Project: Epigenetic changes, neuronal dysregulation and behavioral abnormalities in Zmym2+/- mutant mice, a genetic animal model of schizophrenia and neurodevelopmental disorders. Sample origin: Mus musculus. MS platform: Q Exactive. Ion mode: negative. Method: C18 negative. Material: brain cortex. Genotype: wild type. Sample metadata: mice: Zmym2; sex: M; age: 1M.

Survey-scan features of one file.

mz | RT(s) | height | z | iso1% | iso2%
349.840 | 49 | 5.9e5 | - | - | -
388.878 | 49 | 5.7e5 | - | - | -
402.052 | 49 | 5.7e5 | - | - | -
92.227 | 49 | 5.4e5 | - | - | -
661.087 | 49 | 5.4e5 | - | - | -
128.038 | 49 | 5.0e5 | - | - | -
329.004 | 49 | 4.5e5 | - | - | -
604.138 | 49 | 4.3e5 | - | - | -
424.048 | 49 | 4.1e5 | - | - | -
172.991 | 49 | 2.7e6 | - | - | -
230.014 | 49 | 2.6e6 | - | - | -
152.986 | 49 | 2.4e6 | - | - | -
236.971 | 49 | 2.4e6 | - | - | -
307.007 | 49 | 2.3e6 | - | - | -
417.020 | 49 | 2.0e6 | 1 | 37 | -
424.965 | 49 | 1.9e6 | - | - | -
662.156 | 49 | 1.6e6 | - | - | -
609.869 | 49 | 1.5e6 | - | - | -
779.080 | 49 | 1.4e6 | - | - | -
715.005 | 49 | 1.3e6 | - | - | -
469.059 | 49 | 1.2e6 | - | - | -
639.764 | 49 | 1.1e6 | - | - | -
587.016 | 49 | 1.1e6 | - | - | -
597.012 | 49 | 1.1e6 | - | - | -
748.905 | 49 | 1.1e6 | - | - | -
602.028 | 49 | 1.1e6 | - | - | -
212.970 | 49 | 1.0e6 | - | - | -
522.941 | 49 | 9.5e5 | - | - | -
812.981 | 49 | 7.5e5 | - | - | -
261.037 | 49 | 7.5e5 | - | - | -
110.025 | 49 | 7.2e5 | - | - | -
496.002 | 49 | 6.8e5 | - | - | -
507.886 | 49 | 6.5e5 | - | - | -
161.045 | 49 | 6.0e5 | - | - | -
801.062 | 49 | 5.9e5 | - | - | -
526.995 | 49 | 5.9e5 | - | - | -
505.072 | 49 | 5.1e5 | - | - | -
129.472 | 49 | 4.9e5 | - | - | -
261.001 | 49 | 3.8e5 | - | - | -
358.985 | 49 | 3.7e5 | - | - | -
164.071 | 49 | 3.6e5 | - | - | -
473.080 | 49 | 2.3e6 | - | - | -
459.030 | 49 | 2.0e6 | - | - | -
445.016 | 49 | 1.5e6 | - | - | -
404.059 | 49 | 1.5e6 | - | - | -
268.960 | 49 | 9.1e5 | - | - | -
231.015 | 49 | 9.0e5 | - | - | -
604.068 | 49 | 8.4e5 | - | - | -
462.920 | 49 | 7.2e5 | - | - | -
294.028 | 49 | 5.5e5 | - | - | -
75.329 | 49 | 5.3e5 | - | - | -
286.056 | 49 | 4.4e5 | - | - | -
238.986 | 49 | 4.1e5 | - | - | -
755.379 | 49 | 3.7e5 | - | - | -
178.884 | 50 | 1.5e6 | - | - | -
364.944 | 50 | 1.4e6 | - | - | -
672.910 | 50 | 1.4e6 | - | - | -
447.030 | 50 | 1.2e6 | - | - | -
510.858 | 50 | 1.2e6 | - | - | -
240.965 | 50 | 1.1e6 | - | - | -
786.854 | 50 | 6.8e5 | - | - | -
252.965 | 50 | 6.5e5 | - | - | -
168.981 | 50 | 5.8e5 | - | - | -
608.834 | 50 | 5.4e5 | - | - | -
260.018 | 50 | 4.6e5 | - | - | -
189.004 | 50 | 4.4e5 | - | - | -
370.978 | 50 | 4.2e5 | - | - | -
273.001 | 50 | 1.6e6 | - | - | -
443.811 | 50 | 1.5e6 | - | - | -
599.017 | 50 | 9.6e5 | - | - | -
770.888 | 50 | 8.5e5 | - | - | -
590.903 | 50 | 7.9e5 | - | - | -
544.922 | 50 | 5.7e5 | - | - | -
526.823 | 50 | 9.5e5 | - | - | -
124.988 | 50 | 6.7e5 | - | - | -
532.840 | 50 | 6.5e5 | - | - | -
293.990 | 50 | 3.6e5 | - | - | -
505.917 | 50 | 3.5e5 | - | - | -
216.919 | 51 | 7.4e5 | - | - | -
174.065 | 51 | 5.0e5 | - | - | -
350.072 | 51 | 3.9e5 | - | - | -
343.007 | 51 | 3.5e5 | - | - | -
238.891 | 51 | 1.1e6 | - | - | -
596.915 | 51 | 5.8e5 | - | - | -
174.012 | 51 | 5.7e5 | - | - | -
281.014 | 51 | 2.4e6 | 1 | 12 | -
566.104 | 51 | 1.9e6 | 1 | 20 | -
324.057 | 51 | 1.5e6 | - | - | -
254.033 | 51 | 1.1e6 | - | - | -
254.015 | 51 | 1.0e6 | - | - | -
404.042 | 51 | 8.6e5 | - | - | -
420.021 | 51 | 8.0e5 | - | - | -
226.996 | 51 | 7.8e5 | - | - | -
133.027 | 51 | 6.6e5 | - | - | -
329.060 | 51 | 5.2e5 | - | - | -
380.895 | 51 | 4.9e5 | - | - | -
345.022 | 51 | 4.6e5 | - | - | -
288.083 | 51 | 4.5e5 | - | - | -
160.892 | 51 | 3.8e5 | - | - | -
318.094 | 51 | 3.3e5 | - | - | -
322.044 | 51 | 2.5e6 | - | - | -
251.989 | 51 | 2.2e6 | - | - | -
165.040 | 51 | 1.8e6 | - | - | -
404.054 | 51 | 1.6e6 | - | - | -
287.049 | 51 | 1.3e6 | - | - | -
373.065 | 51 | 1.2e6 | - | - | -
392.059 | 51 | 1.1e6 | - | - | -
535.117 | 51 | 1.1e6 | - | - | -
354.061 | 51 | 8.8e5 | - | - | -
272.088 | 51 | 8.4e5 | - | - | -
404.130 | 51 | 7.6e5 | - | - | -
327.056 | 51 | 7.1e5 | - | - | -
336.887 | 51 | 6.6e5 | - | - | -
260.088 | 51 | 6.5e5 | - | - | -
247.056 | 51 | 6.4e5 | - | - | -
372.081 | 51 | 6.2e5 | - | - | -
263.070 | 51 | 6.0e5 | - | - | -
414.041 | 51 | 5.2e5 | - | - | -
426.035 | 51 | 5.0e5 | - | - | -
365.930 | 51 | 4.9e5 | - | - | -
257.077 | 51 | 4.7e5 | - | - | -
328.058 | 51 | 4.5e5 | - | - | -
297.070 | 51 | 4.3e5 | - | - | -
395.046 | 51 | 4.1e5 | - | - | -
233.077 | 51 | 3.9e5 | - | - | -
279.052 | 51 | 3.9e5 | - | - | -
582.072 | 51 | 3.8e5 | - | - | -
524.011 | 51 | 3.6e5 | - | - | -
376.099 | 51 | 3.6e5 | - | - | -
364.118 | 51 | 3.5e5 | - | - | -
179.056 | 51 | 3.4e5 | - | - | -
187.072 | 52 | 2.9e6 | - | - | -
709.119 | 52 | 1.9e6 | 1 | 24 | -
304.078 | 52 | 1.2e6 | - | - | -
261.072 | 52 | 9.7e5 | - | - | -
105.019 | 52 | 8.7e5 | - | - | -
476.073 | 52 | 8.4e5 | - | - | -
75.008 | 52 | 7.1e5 | - | - | -
145.062 | 52 | 6.9e5 | - | - | -
293.044 | 52 | 6.1e5 | - | - | -
281.051 | 52 | 6.1e5 | - | - | -
263.040 | 52 | 6.0e5 | - | - | -
431.090 | 52 | 5.6e5 | - | - | -
445.086 | 52 | 5.3e5 | - | - | -
229.046 | 52 | 5.3e5 | - | - | -
233.047 | 52 | 5.3e5 | - | - | -
633.125 | 52 | 5.0e5 | - | - | -
203.067 | 52 | 4.9e5 | - | - | -
242.078 | 52 | 4.7e5 | - | - | -
304.060 | 52 | 4.4e5 | - | - | -
368.058 | 52 | 4.1e5 | - | - | -
505.106 | 52 | 4.1e5 | - | - | -
254.988 | 52 | 4.1e5 | - | - | -
807.097 | 52 | 4.0e5 | - | - | -
502.029 | 52 | 3.7e5 | - | - | -
373.054 | 52 | 3.6e5 | - | - | -
330.870 | 52 | 3.5e5 | - | - | -
146.046 | 52 | 2.1e6 | - | - | -
233.006 | 52 | 1.0e6 | - | - | -
536.094 | 52 | 6.9e5 | - | - | -
284.089 | 52 | 4.4e5 | - | - | -
534.133 | 52 | 4.1e5 | - | - | -
208.983 | 52 | 3.5e5 | - | - | -
217.082 | 53 | 7.7e5 | - | - | -
428.057 | 53 | 3.8e5 | - | - | -
711.117 | 53 | 3.6e5 | - | - | -
277.037 | 53 | 3.5e5 | - | - | -
293.999 | 53 | 1.7e6 | - | - | -
444.032 | 53 | 1.1e6 | - | - | -
406.064 | 53 | 1.0e6 | - | - | -
302.099 | 53 | 9.1e5 | - | - | -
371.070 | 53 | 6.4e5 | - | - | -
236.023 | 53 | 5.1e5 | - | - | -
456.052 | 53 | 5.0e5 | - | - | -
72.993 | 53 | 4.2e5 | - | - | -
535.035 | 53 | 4.0e5 | - | - | -
614.141 | 53 | 8.7e5 | - | - | -
231.032 | 53 | 3.2e5 | - | - | -
393.043 | 53 | 1.6e6 | - | - | -
135.018 | 53 | 1.2e6 | - | - | -
533.101 | 53 | 1.1e6 | - | - | -
303.012 | 53 | 9.3e5 | - | - | -
608.998 | 53 | 6.3e5 | - | - | -
473.080 | 54 | 2.5e6 | - | - | -
286.076 | 54 | 1.2e6 | - | - | -
446.947 | 54 | 1.1e6 | - | - | -
253.050 | 54 | 9.7e5 | - | - | -
117.929 | 54 | 5.5e5 | - | - | -
475.096 | 54 | 5.4e5 | - | - | -
154.975 | 54 | 5.1e5 | - | - | -
703.839 | 54 | 3.4e5 | - | - | -
560.139 | 54 | 1.8e6 | 1 | 33 | -
538.116 | 54 | 1.7e6 | - | - | -
258.038 | 54 | 1.3e6 | - | - | -
439.049 | 54 | 1.1e6 | - | - | -
505.072 | 54 | 9.6e5 | - | - | -
504.051 | 54 | 9.5e5 | - | - | -
650.928 | 54 | 8.9e5 | - | - | -
715.005 | 54 | 8.3e5 | - | - | -
525.018 | 54 | 8.0e5 | - | - | -
230.990 | 54 | 7.2e5 | - | - | -
388.064 | 54 | 6.8e5 | - | - | -
363.033 | 54 | 6.2e5 | - | - | -
666.103 | 54 | 5.5e5 | - | - | -
801.063 | 54 | 5.3e5 | - | - | -
163.986 | 54 | 4.9e5 | - | - | -
268.915 | 54 | 4.1e5 | - | - | -
170.045 | 54 | 3.6e5 | - | - | -
387.009 | 54 | 3.0e6 | - | - | -
478.095 | 54 | 2.9e6 | - | - | -
599.017 | 54 | 2.6e6 | 1 | 15 | -
552.951 | 54 | 2.5e6 | - | - | -
617.028 | 54 | 2.1e6 | - | - | -
526.996 | 54 | 1.8e6 | - | - | -
163.024 | 54 | 1.8e6 | - | - | -
579.071 | 54 | 1.7e6 | - | - | -
175.037 | 54 | 1.6e6 | - | - | -
436.964 | 54 | 1.5e6 | - | - | -
462.920 | 54 | 1.5e6 | - | - | -
379.027 | 54 | 1.5e6 | - | - | -
298.993 | 54 | 1.4e6 | - | - | -
530.067 | 54 | 1.3e6 | - | - | -
779.081 | 54 | 1.2e6 | - | - | -
672.910 | 54 | 1.0e6 | - | - | -
103.003 | 54 | 9.2e5 | - | - | -
536.067 | 54 | 9.1e5 | - | - | -
587.016 | 54 | 8.6e5 | - | - | -
261.037 | 54 | 7.6e5 | - | - | -
496.986 | 54 | 7.3e5 | - | - | -
503.057 | 54 | 7.3e5 | - | - | -
629.027 | 54 | 6.9e5 | - | - | -
749.069 | 54 | 6.2e5 | - | - | -
484.985 | 54 | 5.8e5 | - | - | -
706.976 | 54 | 4.7e5 | - | - | -
308.978 | 54 | 4.5e5 | - | - | -
748.906 | 54 | 4.3e5 | - | - | -
461.046 | 54 | 2.4e6 | - | - | -
469.059 | 54 | 2.1e6 | - | - | -
404.059 | 54 | 1.5e6 | - | - | -
71.013 | 54 | 1.5e6 | - | - | -
639.009 | 54 | 1.4e6 | - | - | -
223.001 | 54 | 1.1e6 | - | - | -
609.869 | 54 | 9.5e5 | - | - | -
544.923 | 54 | 8.6e5 | - | - | -
569.006 | 54 | 8.1e5 | - | - | -
336.015 | 54 | 7.0e5 | - | - | -
316.034 | 54 | 6.7e5 | - | - | -
508.985 | 54 | 6.1e5 | - | - | -
231.062 | 54 | 5.5e5 | - | - | -
491.058 | 54 | 5.5e5 | - | - | -
534.941 | 54 | 5.2e5 | - | - | -
468.349 | 54 | 5.0e5 | - | - | -
605.862 | 54 | 4.9e5 | - | - | -
574.934 | 55 | 2.8e6 | - | - | -
243.027 | 55 | 2.7e6 | - | - | -
273.037 | 55 | 2.5e6 | - | - | -
361.017 | 55 | 2.5e6 | - | - | -
417.020 | 55 | 2.5e6 | - | - | -
424.965 | 55 | 2.2e6 | - | - | -
226.012 | 55 | 2.2e6 | - | - | -
445.015 | 55 | 2.1e6 | - | - | -
110.985 | 55 | 1.9e6 | - | - | -
80.963 | 55 | 1.9e6 | - | - | -
85.029 | 55 | 1.6e6 | - | - | -
470.045 | 55 | 1.5e6 | - | - | -
421.038 | 55 | 1.3e6 | - | - | -
178.940 | 55 | 1.3e6 | - | - | -
298.023 | 55 | 1.1e6 | - | - | -
541.032 | 55 | 1.0e6 | - | - | -
185.012 | 55 | 9.8e5 | - | - | -
736.986 | 55 | 8.6e5 | - | - | -
239.034 | 55 | 8.2e5 | - | - | -
519.838 | 55 | 8.2e5 | - | - | -
689.048 | 55 | 7.8e5 | - | - | -
624.973 | 55 | 7.5e5 | - | - | -
401.025 | 55 | 6.6e5 | - | - | -
213.017 | 55 | 6.5e5 | - | - | -
341.003 | 55 | 6.3e5 | - | - | -
556.922 | 55 | 6.0e5 | - | - | -
350.109 | 55 | 5.9e5 | - | - | -
92.228 | 55 | 5.4e5 | - | - | -
496.002 | 55 | 3.9e5 | - | - | -
412.881 | 55 | 2.9e6 | - | - | -
231.027 | 55 | 2.8e6 | - | - | -
196.950 | 55 | 2.5e6 | - | - | -
362.049 | 55 | 2.0e6 | - | - | -
447.817 | 55 | 1.9e6 | - | - | -
152.995 | 55 | 1.8e6 | - | - | -
101.024 | 55 | 1.6e6 | - | - | -
112.040 | 55 | 1.4e6 | - | - | -
451.001 | 55 | 1.3e6 | - | - | -
371.014 | 55 | 1.2e6 | - | - | -
431.035 | 55 | 1.0e6 | - | - | -
323.028 | 55 | 1.0e6 | - | - | -
320.977 | 55 | 1.0e6 | - | - | -
328.931 | 55 | 9.9e5 | - | - | -
248.956 | 55 | 9.6e5 | - | - | -
646.954 | 55 | 9.2e5 | - | - | -
560.896 | 55 | 8.9e5 | - | - | -
435.073 | 55 | 8.3e5 | - | - | -
296.978 | 55 | 8.2e5 | - | - | -
83.013 | 55 | 6.9e5 | - | - | -
282.038 | 55 | 6.7e5 | - | - | -
477.960 | 55 | 6.1e5 | - | - | -
287.051 | 55 | 5.9e5 | - | - | -
354.983 | 55 | 5.7e5 | - | - | -
620.999 | 55 | 5.3e5 | - | - | -
226.966 | 55 | 5.3e5 | - | - | -
208.976 | 55 | 2.5e6 | - | - | -
302.533 | 55 | 1.8e6 | - | - | -
548.977 | 55 | 1.5e6 | - | - | -
320.062 | 55 | 1.4e6 | - | - | -
302.052 | 55 | 1.4e6 | - | - | -
226.986 | 55 | 1.3e6 | - | - | -
250.950 | 55 | 1.1e6 | - | - | -
333.049 | 55 | 1.0e6 | - | - | -
242.981 | 55 | 1.0e6 | - | - | -
268.983 | 55 | 8.9e5 | - | - | -
510.858 | 55 | 8.6e5 | - | - | -
526.823 | 55 | 8.0e5 | - | - | -
152.002 | 55 | 7.8e5 | - | - | -
349.053 | 55 | 7.5e5 | - | - | -
349.841 | 55 | 6.0e5 | - | - | -
688.875 | 55 | 5.8e5 | - | - | -
696.820 | 55 | 5.5e5 | - | - | -
397.038 | 55 | 5.2e5 | - | - | -
97.959 | 55 | 4.5e5 | - | - | -
770.889 | 55 | 4.5e5 | - | - | -
198.917 | 55 | 1.5e6 | - | - | -
348.970 | 55 | 9.6e5 | - | - | -
212.971 | 55 | 9.4e5 | - | - | -
275.017 | 55 | 8.0e5 | - | - | -
111.020 | 55 | 6.0e5 | - | - | -
598.843 | 55 | 5.3e5 | - | - | -
624.800 | 55 | 5.2e5 | - | - | -
270.976 | 55 | 4.9e5 | - | - | -
254.981 | 55 | 4.9e5 | - | - | -
206.960 | 55 | 4.3e5 | - | - | -
282.962 | 55 | 3.8e5 | - | - | -
75.329 | 55 | 3.2e5 | - | - | -
484.902 | 56 | 1.5e6 | - | - | -
178.965 | 56 | 1.5e6 | - | - | -
273.001 | 56 | 7.7e5 | - | - | -
500.867 | 56 | 4.4e5 | - | - | -
330.879 | 56 | 4.0e5 | - | - | -
181.984 | 56 | 3.4e5 | - | - | -
132.946 | 56 | 2.4e6 | - | - | -
222.955 | 56 | 2.2e6 | - | - | -
94.981 | 56 | 1.1e6 | - | - | -
162.970 | 56 | 8.1e5 | - | - | -
268.960 | 56 | 7.5e5 | - | - | -
79.957 | 56 | 7.5e5 | - | - | -
312.859 | 56 | 4.6e5 | - | - | -
296.894 | 56 | 4.1e5 | - | - | -
166.965 | 56 | 1.2e6 | - | - | -
240.965 | 56 | 1.0e6 | - | - | -
252.966 | 56 | 9.5e5 | - | - | -
135.894 | 56 | 9.3e5 | - | - | -
304.981 | 56 | 6.3e5 | - | - | -
330.869 | 56 | 5.9e5 | - | - | -
126.987 | 56 | 5.3e5 | - | - | -
294.989 | 56 | 5.2e5 | - | - | -
106.981 | 56 | 3.5e5 | - | - | -
136.891 | 57 | 2.6e6 | - | - | -
434.863 | 57 | 4.1e5 | - | - | -
208.866 | 57 | 3.3e5 | - | - | -
505.917 | 57 | 4.9e5 | - | - | -
156.925 | 57 | 4.0e5 | - | - | -
336.887 | 57 | 3.7e5 | - | - | -
250.859 | 57 | 3.7e5 | - | - | -
154.928 | 57 | 1.1e6 | - | - | -
94.925 | 57 | 5.4e5 | - | - | -
316.980 | 57 | 5.2e5 | - | - | -
144.869 | 57 | 3.5e5 | - | - | -
309.964 | 57 | 6.8e5 | - | - | -
146.867 | 57 | 3.8e5 | - | - | -
236.971 | 58 | 2.3e6 | - | - | -
366.020 | 58 | 1.5e6 | 1 | 9 | -
391.976 | 58 | 9.5e5 | - | - | -
190.965 | 58 | 7.2e5 | - | - | -
78.918 | 58 | 7.2e5 | - | - | -
247.964 | 58 | 6.6e5 | - | - | -
92.928 | 58 | 6.2e5 | - | - | -
226.996 | 58 | 5.6e5 | - | - | -
80.916 | 58 | 5.5e5 | - | - | -
125.873 | 58 | 5.5e5 | - | - | -
186.970 | 58 | 5.4e5 | - | - | -
407.941 | 58 | 5.0e5 | - | - | -
136.033 | 58 | 4.7e5 | - | - | -
426.041 | 58 | 4.0e5 | - | - | -
127.870 | 58 | 3.9e5 | - | - | -
382.999 | 58 | 3.4e5 | - | - | -
231.999 | 58 | 1.5e6 | - | - | -
588.073 | 58 | 7.9e5 | - | - | -
456.052 | 58 | 7.6e5 | - | - | -
413.958 | 58 | 6.0e5 | - | - | -
426.021 | 58 | 5.4e5 | - | - | -
216.918 | 58 | 5.1e5 | - | - | -
279.907 | 58 | 4.4e5 | - | - | -
233.996 | 58 | 4.4e5 | - | - | -
